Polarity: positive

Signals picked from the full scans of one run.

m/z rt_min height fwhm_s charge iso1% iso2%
425.266 7.14 4.4e4 3 1 22 -
403.285 7.14 2.3e4 3 1 26 -
339.288 7.14 9.6e3 10 - - -
475.281 7.14 9.0e3 7 1 23 -
294.672 7.15 4.6e4 3 2 29 -
221.120 7.15 8.1e3 3 2 27 -
311.254 7.15 7.4e3 4 1 19 -
329.268 7.15 4.5e3 3 1 23 -
550.623 7.15 2.5e4 3 1 4 -
634.336 7.15 9.0e3 4 1 37 -
588.344 7.15 6.2e3 4 1 32 -
303.668 7.15 5.4e3 3 - - -
237.222 7.15 4.9e3 4 - - -
513.293 7.15 4.7e3 4 - - -
344.262 7.16 9.3e3 4 - - -
286.681 7.16 4.5e3 5 2 56 -
488.358 7.16 2.0e4 7 - - -
125.085 7.16 7.9e3 8 - - -
450.307 7.16 6.0e3 3 - - -
167.011 7.17 5.3e3 22 - - -
134.116 7.17 4.6e3 29 - - -
229.139 7.18 4.7e3 9 - - -
744.564 7.20 6.0e3 14 - - -
325.202 7.20 1.5e4 3 1 31 23
409.164 7.20 8.0e3 3 - - -
357.145 7.20 6.7e3 3 - - -
285.221 7.21 2.8e4 3 1 20 -
359.150 7.21 2.4e4 3 1 20 -
197.172 7.21 1.7e4 59 - - -
347.195 7.21 1.0e4 3 1 21 -
267.210 7.21 8.8e3 3 1 22 -
388.395 7.21 6.0e3 3 1 29 -
422.727 7.21 4.8e3 3 - - -
300.289 7.22 1.0e4 3 1 21 -
832.577 7.22 8.8e3 3 1 33 -
751.397 7.22 7.2e3 3 1 40 -
261.643 7.22 6.5e3 3 - - -
567.272 7.22 6.0e3 4 - - -
388.390 7.22 5.3e3 3 1 33 -
735.416 7.22 5.0e4 3 1 39 10
461.234 7.22 3.4e4 3 1 19 -
490.325 7.22 3.1e4 4 1 18 -
485.304 7.22 2.8e4 3 2 49 -
867.540 7.22 1.4e4 4 1 46 11
253.652 7.22 1.2e4 2 2 30 -
798.541 7.22 8.3e3 5 1 30 -
969.591 7.22 7.0e3 3 1 48 -
463.255 7.22 6.2e3 2 - - -
477.313 7.22 5.0e3 3 2 55 -
294.315 7.23 4.2e4 3 1 20 -
466.832 7.23 4.1e4 3 1 43 -
445.269 7.23 1.8e4 3 1 20 -
522.247 7.23 1.7e4 4 1 28 50
312.326 7.23 1.2e4 3 1 22 -
448.318 7.23 1.2e4 3 - - -
484.251 7.23 1.0e4 4 - - -
488.538 7.23 8.3e3 2 - - -
392.292 7.23 7.7e3 3 - - -
337.275 7.23 6.8e3 4 - - -
467.942 7.23 6.8e3 3 - - -
534.302 7.23 6.2e3 4 1 39 -
506.295 7.23 5.6e3 3 - - -
893.557 7.23 5.4e3 4 1 47 -
263.237 7.23 5.0e3 4 - - -
804.549 7.23 4.4e3 5 - - -
450.330 7.24 9.9e3 3 1 23 -
534.296 7.24 6.2e3 3 1 39 -
502.262 7.24 6.0e3 4 - - -
632.438 7.24 4.3e3 3 2 59 -
530.356 7.24 2.7e4 3 1 23 -
282.635 7.24 6.8e3 8 2 48 -
209.121 7.25 6.0e3 3 - - -
733.402 7.25 5.6e3 3 1 48 -
379.283 7.25 1.6e4 3 1 22 -
274.673 7.25 8.7e3 4 - - -
564.265 7.25 4.5e3 10 - - -
482.420 7.26 1.6e4 3 1 27 -
401.265 7.26 1.2e4 3 1 29 -
282.281 7.26 4.5e3 3 - - -
526.314 7.27 4.9e4 9 1 21 -
485.112 7.27 2.2e4 3 1 39 24
341.305 7.27 1.2e4 11 - - -
496.340 7.27 7.6e3 4 1 24 -
548.294 7.27 1.3e4 11 - - -
279.233 7.28 2.7e4 3 - - -
142.980 7.28 8.2e3 3 - - -
317.178 7.28 6.5e3 3 1 25 -
371.765 7.28 4.7e3 26 - - -
280.232 7.28 4.7e3 3 - - -
450.299 7.29 5.1e3 4 - - -
335.148 7.29 4.2e3 3 - - -
538.389 7.30 5.3e3 3 1 28 -
751.412 7.30 1.0e4 3 - - -
412.777 7.30 5.3e3 13 - - -
530.294 7.31 5.1e3 3 1 26 -
514.327 7.31 3.1e4 3 1 24 -
492.572 7.31 1.0e4 3 - - -
265.650 7.31 8.0e3 3 2 28 -
340.390 7.31 5.5e3 4 - - -
487.252 7.31 4.7e3 4 - - -
301.076 7.32 5.3e3 22 - - -
337.274 7.33 3.3e4 3 1 19 -
377.265 7.33 3.1e4 3 - - -
197.120 7.33 2.5e4 2 2 23 -
439.236 7.33 1.8e4 3 1 26 -
355.283 7.33 1.7e4 3 1 25 -
245.224 7.33 1.6e4 3 1 21 -
534.390 7.33 7.8e3 5 1 22 -
189.128 7.33 5.4e3 2 2 31 -
832.577 7.33 5.1e3 3 - - -
263.237 7.33 3.2e4 3 1 18 -
326.305 7.33 2.9e4 4 1 19 -
536.407 7.33 8.9e3 3 - - -
142.980 7.33 7.7e3 4 - - -
319.195 7.33 5.7e3 4 1 20 -
536.413 7.34 9.0e3 3 - - -
348.286 7.34 7.0e3 4 1 20 -
427.288 7.35 8.9e3 2 - - -
261.127 7.35 6.0e3 2 - - -
344.260 7.36 1.4e4 4 1 20 10
412.783 7.37 4.6e3 2 - - -
627.534 7.37 6.8e3 19 - - -
143.959 7.38 7.5e3 31 - - -
229.139 7.38 5.6e3 13 - - -
361.234 7.39 1.4e4 20 1 27 -
125.084 7.40 9.4e3 16 - - -
494.316 7.40 5.0e3 3 1 20 -
400.276 7.40 4.9e3 4 - - -
472.361 7.40 4.5e3 7 - - -
305.246 7.40 4.4e3 3 - - -
504.343 7.40 4.3e3 16 1 28 -
496.339 7.40 2.6e4 3 1 23 -
478.328 7.40 9.4e3 23 1 23 -
217.104 7.40 7.0e3 19 - - -
142.977 7.40 6.6e3 3 - - -
412.777 7.40 5.1e3 17 - - -
735.417 7.41 4.8e4 3 1 35 9
184.984 7.41 8.9e3 24 - - -
751.393 7.41 8.3e3 2 - - -
185.113 7.41 5.8e3 13 - - -
518.321 7.41 5.4e3 3 - - -
450.292 7.41 5.5e3 6 - - -
400.270 7.41 5.2e3 2 2 53 -
308.191 7.43 4.3e3 2 - - -
538.386 7.43 3.2e4 3 1 27 -
493.320 7.43 2.2e4 8 - - -
560.371 7.43 1.2e4 4 1 29 -
435.180 7.45 8.0e3 4 1 24 -
766.570 7.46 6.5e3 2 - - -
717.417 7.46 6.1e3 3 1 50 -
540.345 7.46 5.9e3 3 1 24 -
518.360 7.46 3.3e4 3 1 23 7
351.217 7.46 2.9e4 3 1 29 16
329.577 7.46 2.2e4 2 - - -
293.224 7.46 1.8e4 3 1 23 -
717.409 7.46 7.4e3 2 1 42 -
269.227 7.46 7.0e3 3 - - -
769.585 7.46 6.9e3 3 - - -
247.167 7.46 5.9e3 4 - - -
261.130 7.46 5.7e3 23 - - -
128.061 7.46 5.5e3 3 - - -
540.338 7.46 5.5e3 4 1 25 -
389.180 7.46 5.4e3 3 - - -
833.591 7.46 5.3e3 5 - - -
850.555 7.46 4.6e3 3 - - -
383.166 7.47 1.2e4 3 1 24 -
115.053 7.47 5.2e3 3 - - -
245.154 7.47 4.5e3 3 - - -
259.170 7.47 5.9e3 3 - - -
305.248 7.48 1.9e4 3 1 21 -
502.330 7.48 4.3e3 5 - - -
480.345 7.48 1.8e4 4 1 23 -
562.423 7.48 4.6e3 4 1 37 -
679.419 7.49 5.1e3 3 - - -
149.081 7.50 4.8e3 30 - - -
321.211 7.51 1.3e4 1 - - -
77.038 7.51 6.3e3 1 - - -
132.053 7.51 4.6e3 1 - - -
147.085 7.51 4.3e3 2 - - -
256.263 7.52 2.0e4 4 - - -
215.092 7.52 5.1e3 40 - - -
343.286 7.52 1.4e4 18 - - -
744.569 7.52 1.0e4 6 - - -
370.277 7.53 7.0e3 7 - - -
378.297 7.53 5.4e3 8 - - -
381.298 7.53 5.3e3 2 - - -
238.222 7.54 1.4e4 3 - - -
318.226 7.54 8.3e3 3 1 29 -
293.177 7.54 7.8e3 2 1 17 -
219.210 7.54 2.9e4 3 1 18 -
352.177 7.54 2.4e4 3 1 18 39
311.151 7.54 2.1e4 3 1 23 42
255.232 7.54 1.2e4 3 - - -
334.203 7.54 9.2e3 3 1 19 -
484.436 7.55 1.6e4 3 1 34 -
720.042 7.56 4.3e4 2 1 52 -
510.452 7.56 2.3e4 3 1 29 -
455.181 7.56 1.8e4 2 1 22 -
368.198 7.56 1.7e4 2 2 46 -
735.676 7.56 1.4e4 2 - - -
308.133 7.56 1.2e4 2 - - -
377.186 7.56 1.2e4 2 2 42 -
721.196 7.56 1.1e4 2 - - -
714.737 7.56 1.0e4 2 - - -
159.076 7.56 1.0e4 3 - - -
473.414 7.56 7.4e3 2 - - -
804.397 7.56 6.2e3 3 1 45 -
325.138 7.56 5.3e3 3 - - -
753.360 7.56 4.9e3 2 1 52 -
529.256 7.56 4.8e3 3 1 31 -
511.450 7.56 6.9e3 4 - - -
378.184 7.56 5.9e3 3 2 43 -
741.406 7.57 4.5e4 3 - - -
411.179 7.58 7.5e3 5 1 26 -
575.504 7.58 4.6e3 24 - - -
305.564 7.58 4.9e4 3 1 22 -
288.239 7.58 4.1e4 3 - - -
733.380 7.58 1.6e4 3 1 40 -
669.416 7.58 1.5e4 5 1 40 -
207.137 7.58 1.3e4 3 1 12 -
627.532 7.58 1.0e4 27 - - -
259.170 7.58 9.8e3 2 - - -
245.227 7.58 7.0e3 3 - - -
734.378 7.58 6.6e3 2 - - -
115.053 7.58 5.4e3 3 - - -
131.084 7.58 5.1e3 3 - - -
633.520 7.58 5.0e3 4 1 44 -
121.100 7.58 4.8e3 3 - - -
191.178 7.58 4.3e3 3 - - -
755.534 7.58 4.3e3 4 - - -
221.154 7.59 4.4e4 3 1 13 -
768.581 7.59 3.8e4 3 - - -
746.597 7.59 2.9e4 46 1 39 -
235.169 7.59 2.4e4 3 - - -
118.064 7.59 2.2e4 49 - - -
804.549 7.59 2.2e4 3 1 35 -
327.216 7.59 2.1e4 3 1 34 -
359.165 7.59 2.0e4 3 1 18 -
850.553 7.59 1.9e4 3 1 38 11
782.848 7.59 1.7e4 3 - - -
794.594 7.59 1.2e4 3 - - -
687.388 7.59 1.2e4 3 1 41 45
772.609 7.59 9.5e3 46 1 34 97
836.611 7.59 8.1e3 6 - - -
728.563 7.59 7.4e3 2 - - -
675.431 7.59 7.1e3 3 1 40 -
128.061 7.59 6.6e3 3 - - -
876.570 7.59 6.6e3 3 1 51 29
261.130 7.59 6.6e3 5 - - -
365.168 7.59 6.0e3 2 - - -
249.185 7.59 5.9e3 3 - - -
203.180 7.59 5.9e3 3 - - -
177.163 7.59 5.7e3 3 - - -
718.547 7.59 5.7e3 13 - - -
417.197 7.59 5.5e3 4 - - -
135.117 7.59 5.4e3 4 - - -
223.167 7.59 5.4e3 3 - - -
731.541 7.59 4.8e3 16 - - -
802.537 7.59 4.7e3 3 - - -
209.152 7.59 4.6e3 3 - - -
575.499 7.59 4.4e3 10 - - -
270.279 7.59 3.4e4 3 - - -
814.633 7.59 6.1e3 38 1 44 -
223.170 7.59 5.8e3 3 - - -
365.161 7.59 5.6e3 3 - - -
271.279 7.59 5.3e3 4 - - -
502.327 7.60 1.0e4 3 1 23 -
734.567 7.60 6.7e3 9 - - -
538.342 7.61 5.9e3 9 - - -
313.272 7.61 4.2e4 3 1 19 -
706.581 7.61 4.4e3 2 - - -
282.277 7.62 3.2e4 4 1 19 -
425.287 7.62 1.9e4 3 1 21 -
133.063 7.63 4.2e3 71 - - -
149.081 7.64 4.6e3 4 - - -
166.104 7.65 4.8e3 4 - - -
338.340 7.65 5.4e3 19 - - -
385.178 7.65 5.0e3 3 - - -
174.126 7.65 4.5e3 3 - - -
387.182 7.66 2.6e4 3 1 21 33
369.210 7.66 1.8e4 2 - - -
247.167 7.66 4.8e3 4 - - -
375.226 7.66 3.2e4 3 1 20 -
506.358 7.67 1.0e4 4 1 26 -
546.488 7.67 6.1e3 5 1 43 -
443.214 7.67 4.8e3 2 - - -
824.551 7.68 1.0e4 4 - - -
574.382 7.68 4.6e3 3 - - -
709.493 7.68 4.5e3 90 - - -
335.165 7.68 2.3e4 4 1 20 -
730.538 7.68 1.6e4 45 - - -
343.285 7.68 1.6e4 25 2 44 -
848.540 7.68 8.1e3 4 1 42 -
133.100 7.68 6.6e3 3 - - -
745.591 7.68 6.1e3 46 - - -
259.242 7.68 6.0e3 3 - - -
734.583 7.68 6.0e3 3 - - -
816.578 7.68 5.7e3 2 - - -
303.217 7.68 5.0e3 2 - - -
850.552 7.69 4.8e4 3 1 38 10
281.247 7.69 4.8e4 3 - - -
766.567 7.69 3.7e4 3 1 37 -
754.535 7.69 3.5e4 3 1 31 -
325.212 7.69 3.4e4 3 1 16 -
319.193 7.69 3.0e4 3 1 18 -
794.590 7.69 2.8e4 3 1 29 65
834.593 7.69 2.7e4 3 1 34 -
854.566 7.69 2.3e4 3 1 43 20
836.610 7.69 1.9e4 2 1 37 12
341.304 7.69 1.8e4 14 - - -
723.495 7.69 1.7e4 3 - - -
725.830 7.69 1.7e4 3 - - -
744.570 7.69 1.6e4 43 - - -
361.234 7.69 1.6e4 50 - - -
724.516 7.69 1.5e4 4 - - -
603.534 7.69 1.5e4 48 1 39 -
666.481 7.69 1.3e4 3 1 34 -
605.549 7.69 1.1e4 43 1 38 -
808.870 7.69 1.1e4 3 - - -
393.198 7.69 1.1e4 3 - - -
577.519 7.69 1.1e4 33 1 36 -
175.147 7.69 1.0e4 3 - - -
639.387 7.69 1.0e4 3 1 34 50
189.163 7.69 1.0e4 3 - - -
742.543 7.69 1.0e4 2 1 30 -
161.132 7.69 9.9e3 3 - - -
700.492 7.69 9.4e3 3 - - -
783.072 7.69 9.0e3 2 - - -
790.556 7.69 8.8e3 5 1 28 -
193.159 7.69 8.2e3 3 - - -
163.148 7.69 8.1e3 3 - - -
147.115 7.69 7.9e3 3 - - -
360.221 7.69 7.8e3 3 - - -
149.131 7.69 7.6e3 2 - - -
207.172 7.69 7.4e3 3 - - -
179.142 7.69 7.2e3 3 - - -
740.527 7.69 6.7e3 4 - - -
341.161 7.69 6.4e3 5 - - -
338.343 7.69 6.2e3 4 - - -
165.125 7.69 5.8e3 3 - - -
722.505 7.69 5.7e3 7 - - -
135.117 7.69 5.3e3 3 - - -
749.514 7.69 4.9e3 3 - - -
764.541 7.69 4.9e3 4 - - -
119.084 7.69 4.7e3 3 - - -
105.069 7.69 4.6e3 3 - - -
599.500 7.69 4.5e3 6 1 36 -
543.480 7.69 4.5e3 3 - - -
729.578 7.69 4.3e3 4 - - -
876.568 7.69 1.6e4 3 1 40 31
728.554 7.69 1.6e4 3 - - -
802.535 7.69 1.1e4 3 - - -
707.375 7.69 1.1e4 3 - - -
792.584 7.69 9.8e3 3 - - -
793.557 7.69 7.1e3 3 - - -
437.194 7.69 6.9e3 11 1 25 -
461.188 7.69 5.7e3 3 - - -
221.224 7.69 5.6e3 3 - - -
601.517 7.69 4.9e3 41 1 37 -
709.371 7.69 4.6e3 3 - - -
565.312 7.70 1.2e4 12 1 29 -
282.277 7.70 8.0e3 3 - - -
626.393 7.70 5.3e3 26 - - -
645.297 7.71 7.4e3 18 - - -
623.316 7.71 3.7e4 15 1 27 -
583.323 7.71 1.8e4 12 1 32 -
265.250 7.71 1.4e4 3 1 17 -
713.442 7.71 4.8e3 11 - - -
339.289 7.72 2.8e4 3 1 22 -
357.299 7.72 1.4e4 3 - - -
407.317 7.72 5.4e3 3 - - -
537.340 7.73 2.6e4 24 1 28 -
185.114 7.73 8.2e3 79 - - -
429.297 7.73 5.5e3 3 1 30 -
353.265 7.73 8.7e3 2 - - -
415.234 7.73 6.7e3 3 - - -
718.547 7.74 4.7e3 5 - - -
731.540 7.75 4.4e3 10 - - -
766.543 7.76 7.7e3 6 - - -
492.344 7.78 8.8e3 4 - - -
554.318 7.78 6.4e3 4 1 26 -
369.337 7.79 6.4e3 3 1 31 -
210.127 7.79 1.3e4 3 1 17 -
574.382 7.80 4.5e4 3 1 25 -
538.485 7.80 8.0e3 2 1 36 -
513.501 7.81 9.0e3 3 - - -
104.106 7.81 8.5e3 6 - - -
331.262 7.81 1.4e4 3 - - -
427.304 7.81 6.5e3 73 - - -
375.225 7.82 8.4e3 3 - - -
357.299 7.82 3.6e4 3 - - -
265.253 7.82 2.7e4 3 1 18 -
379.282 7.82 2.7e4 3 1 22 -
441.250 7.82 6.0e3 3 1 23 28
445.332 7.82 4.3e3 23 - - -
558.352 7.83 3.2e4 3 1 26 -
247.241 7.83 8.2e3 3 1 26 -
484.473 7.83 8.2e3 4 1 33 -
580.336 7.83 5.3e3 4 - - -
437.188 7.83 4.9e3 3 - - -
